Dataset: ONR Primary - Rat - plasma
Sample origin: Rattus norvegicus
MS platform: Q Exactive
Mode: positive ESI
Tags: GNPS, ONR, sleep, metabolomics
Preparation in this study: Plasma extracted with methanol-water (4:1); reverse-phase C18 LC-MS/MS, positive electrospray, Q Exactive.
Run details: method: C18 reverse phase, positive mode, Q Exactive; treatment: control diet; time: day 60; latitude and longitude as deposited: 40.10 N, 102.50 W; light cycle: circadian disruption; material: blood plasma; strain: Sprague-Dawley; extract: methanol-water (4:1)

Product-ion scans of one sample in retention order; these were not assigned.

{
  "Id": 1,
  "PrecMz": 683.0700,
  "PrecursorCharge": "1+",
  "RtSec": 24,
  "mz_array": [54.996, 127.047, 127.105, 260.718, 315.079, 316.082, 390.985, 408.984, 422.760],
  "intensity_array": [4, 5, 5, 6, 100, 23, 9, 12, 6]
}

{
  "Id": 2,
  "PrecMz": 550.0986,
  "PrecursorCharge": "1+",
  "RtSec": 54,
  "mz_array": [112.099, 144.081, 146.060, 159.092, 188.070, 189.074, 205.097, 302.019, 346.010],
  "intensity_array": [4, 4, 20, 3, 100, 6, 27, 10, 5]
}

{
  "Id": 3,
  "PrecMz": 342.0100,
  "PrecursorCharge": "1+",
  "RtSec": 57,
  "mz_array": [58.066, 60.902, 70.065, 88.038, 91.927, 132.080, 134.902, 172.953, 298.025, 342.015],
  "intensity_array": [11, 5, 8, 6, 5, 6, 6, 9, 12, 100]
}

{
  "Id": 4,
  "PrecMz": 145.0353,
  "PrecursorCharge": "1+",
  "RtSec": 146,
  "mz_array": [84.960, 97.008, 102.970, 120.980, 121.966, 122.019],
  "intensity_array": [13, 11, 5, 3, 2, 100]
}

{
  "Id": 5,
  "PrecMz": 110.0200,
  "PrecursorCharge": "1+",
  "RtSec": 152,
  "mz_array": [55.055, 67.055, 77.999, 81.070, 87.004, 96.009],
  "intensity_array": [3, 13, 2, 2, 100, 15]
}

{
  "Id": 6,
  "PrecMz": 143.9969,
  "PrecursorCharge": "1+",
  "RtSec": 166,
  "mz_array": [84.960, 97.008, 102.013, 102.948, 102.970, 120.024, 120.981, 121.966, 122.019],
  "intensity_array": [100, 20, 5, 5, 25, 60, 10, 5, 89]
}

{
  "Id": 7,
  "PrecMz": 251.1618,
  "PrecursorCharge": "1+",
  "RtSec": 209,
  "mz_array": [50.070, 50.985, 167.936, 168.082, 181.861, 184.168, 229.074, 251.161],
  "intensity_array": [2, 3, 3, 4, 4, 3, 4, 100]
}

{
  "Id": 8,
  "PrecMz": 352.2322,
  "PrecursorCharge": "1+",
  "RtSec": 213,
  "mz_array": [130.833, 178.049, 249.193, 292.199, 294.948, 298.866, 327.037, 352.232],
  "intensity_array": [5, 5, 40, 100, 6, 7, 6, 67]
}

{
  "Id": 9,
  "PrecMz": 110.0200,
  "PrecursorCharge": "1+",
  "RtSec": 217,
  "mz_array": [67.055, 77.999, 81.070, 87.004, 96.009],
  "intensity_array": [10, 3, 2, 100, 15]
}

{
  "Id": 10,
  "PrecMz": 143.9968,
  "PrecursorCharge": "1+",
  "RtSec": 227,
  "mz_array": [78.997, 79.018, 84.960, 97.008, 102.970, 120.024, 120.965, 120.980, 121.966, 122.019],
  "intensity_array": [3, 6, 96, 26, 27, 60, 3, 10, 14, 100]
}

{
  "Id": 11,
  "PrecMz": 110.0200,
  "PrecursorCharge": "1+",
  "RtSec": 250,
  "mz_array": [67.055, 72.937, 77.999, 87.004, 96.009],
  "intensity_array": [7, 2, 5, 100, 13]
}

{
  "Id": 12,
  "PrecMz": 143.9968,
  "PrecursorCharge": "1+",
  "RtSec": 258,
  "mz_array": [56.965, 79.018, 84.960, 88.023, 97.008, 102.970, 120.024, 120.981, 121.966, 122.019],
  "intensity_array": [3, 10, 83, 10, 25, 20, 50, 9, 21, 100]
}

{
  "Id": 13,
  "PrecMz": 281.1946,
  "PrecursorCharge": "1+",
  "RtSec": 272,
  "mz_array": [61.981, 83.021, 102.899, 118.058, 221.162, 281.195],
  "intensity_array": [4, 11, 5, 5, 20, 100]
}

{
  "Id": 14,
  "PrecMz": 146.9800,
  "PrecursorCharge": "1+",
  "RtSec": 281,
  "mz_array": [64.928, 91.054, 105.070, 105.954, 122.019, 123.964, 124.015, 128.951, 130.029, 142.025],
  "intensity_array": [23, 4, 4, 6, 11, 100, 35, 4, 5, 3]
}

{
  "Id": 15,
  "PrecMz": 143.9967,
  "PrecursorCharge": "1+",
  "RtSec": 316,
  "mz_array": [62.929, 79.018, 84.960, 88.023, 97.008, 103.955, 120.024, 120.965, 121.966, 122.019],
  "intensity_array": [14, 37, 51, 30, 9, 11, 21, 11, 100, 70]
}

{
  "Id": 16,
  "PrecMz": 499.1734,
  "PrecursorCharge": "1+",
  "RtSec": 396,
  "mz_array": [75.974, 97.077, 209.023, 214.941, 240.955, 250.975, 271.003, 297.018, 308.284, 371.091],
  "intensity_array": [6, 7, 8, 15, 44, 13, 30, 100, 8, 13]
}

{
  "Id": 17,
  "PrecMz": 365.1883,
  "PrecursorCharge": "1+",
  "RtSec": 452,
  "mz_array": [72.937, 279.105, 281.120, 283.133, 297.114, 299.130, 301.146, 302.148, 319.157, 337.167],
  "intensity_array": [9, 16, 34, 14, 8, 33, 100, 4, 98, 9]
}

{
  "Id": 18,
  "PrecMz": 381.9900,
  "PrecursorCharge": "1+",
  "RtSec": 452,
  "mz_array": [55.935, 72.937, 90.948, 102.055, 112.099, 113.963, 129.047, 131.975, 145.043, 302.019],
  "intensity_array": [36, 32, 78, 42, 38, 31, 47, 34, 100, 47]
}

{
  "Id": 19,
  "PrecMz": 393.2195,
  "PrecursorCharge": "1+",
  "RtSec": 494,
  "mz_array": [72.937, 307.135, 309.151, 311.166, 325.146, 327.161, 329.177, 330.181, 347.188, 348.190],
  "intensity_array": [5, 20, 30, 17, 6, 19, 100, 10, 51, 5]
}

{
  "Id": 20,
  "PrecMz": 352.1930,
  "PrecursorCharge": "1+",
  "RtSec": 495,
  "mz_array": [72.937, 307.134, 309.151, 311.166, 325.145, 327.161, 329.177, 330.181, 347.187, 348.191],
  "intensity_array": [9, 27, 42, 15, 9, 24, 100, 10, 45, 8]
}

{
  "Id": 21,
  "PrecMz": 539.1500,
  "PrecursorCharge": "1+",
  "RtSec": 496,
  "mz_array": [226.894, 307.136, 309.151, 329.178, 347.188, 417.102, 419.116, 457.095, 475.108, 493.116],
  "intensity_array": [6, 6, 8, 20, 6, 9, 19, 18, 100, 25]
}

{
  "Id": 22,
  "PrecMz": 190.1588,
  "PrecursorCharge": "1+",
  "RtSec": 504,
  "mz_array": [54.040, 101.058, 104.947, 106.957, 121.028, 149.023, 190.159],
  "intensity_array": [4, 4, 5, 5, 4, 36, 100]
}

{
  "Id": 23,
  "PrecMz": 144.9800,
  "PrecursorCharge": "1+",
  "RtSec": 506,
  "mz_array": [62.929, 103.955, 121.966, 144.982],
  "intensity_array": [20, 10, 100, 4]
}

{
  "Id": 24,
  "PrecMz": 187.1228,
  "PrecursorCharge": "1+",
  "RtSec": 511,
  "mz_array": [83.086, 88.022, 122.964, 187.122],
  "intensity_array": [1, 4, 2, 100]
}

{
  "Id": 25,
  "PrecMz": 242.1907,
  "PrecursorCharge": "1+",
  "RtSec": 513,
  "mz_array": [54.024, 64.952, 94.994, 99.124, 151.887, 242.191],
  "intensity_array": [4, 4, 5, 4, 5, 100]
}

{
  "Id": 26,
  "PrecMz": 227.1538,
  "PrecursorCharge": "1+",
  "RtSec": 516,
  "mz_array": [60.019, 90.977, 162.099, 227.154],
  "intensity_array": [3, 32, 4, 100]
}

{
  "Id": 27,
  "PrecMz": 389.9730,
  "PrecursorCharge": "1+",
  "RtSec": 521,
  "mz_array": [132.003, 146.019, 273.962, 279.003, 291.972, 301.993, 304.979, 321.982, 345.984, 389.972],
  "intensity_array": [87, 44, 39, 35, 100, 50, 10, 31, 42, 34]
}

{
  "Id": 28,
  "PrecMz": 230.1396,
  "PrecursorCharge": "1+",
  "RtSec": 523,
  "mz_array": [58.066, 230.139],
  "intensity_array": [6, 100]
}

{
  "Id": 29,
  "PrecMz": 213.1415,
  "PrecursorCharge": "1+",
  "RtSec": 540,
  "mz_array": [88.076, 90.903, 129.048, 131.930, 145.043, 149.940, 167.951, 172.956, 195.131, 213.141],
  "intensity_array": [6, 11, 8, 40, 7, 100, 10, 5, 6, 34]
}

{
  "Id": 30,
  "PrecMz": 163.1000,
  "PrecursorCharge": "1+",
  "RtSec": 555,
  "mz_array": [54.052, 59.941, 62.929, 72.937, 113.963, 115.157, 131.974, 163.098],
  "intensity_array": [6, 8, 7, 13, 66, 8, 35, 100]
}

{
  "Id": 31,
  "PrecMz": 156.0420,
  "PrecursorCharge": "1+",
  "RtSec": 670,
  "mz_array": [69.070, 115.964, 133.974, 156.042],
  "intensity_array": [24, 100, 27, 49]
}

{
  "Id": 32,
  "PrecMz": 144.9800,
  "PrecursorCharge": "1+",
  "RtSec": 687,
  "mz_array": [62.929, 103.956, 121.966, 144.982],
  "intensity_array": [18, 11, 100, 2]
}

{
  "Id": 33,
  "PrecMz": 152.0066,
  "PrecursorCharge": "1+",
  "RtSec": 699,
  "mz_array": [88.004, 89.002, 97.010, 97.112, 100.013, 109.019, 111.020, 115.964, 133.974, 138.981],
  "intensity_array": [100, 13, 61, 8, 11, 7, 15, 27, 12, 10]
}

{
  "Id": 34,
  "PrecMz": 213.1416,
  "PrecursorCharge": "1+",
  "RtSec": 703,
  "mz_array": [88.099, 129.047, 131.027, 131.930, 145.043, 149.940, 190.120, 195.131, 197.111, 213.141],
  "intensity_array": [3, 28, 6, 21, 41, 52, 4, 24, 14, 100]
}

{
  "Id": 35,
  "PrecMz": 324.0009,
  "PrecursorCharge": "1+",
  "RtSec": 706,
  "mz_array": [158.959, 181.951, 196.998, 198.954, 212.970, 238.000, 239.008, 264.988, 282.997, 324.001],
  "intensity_array": [21, 16, 23, 27, 22, 14, 21, 100, 15, 36]
}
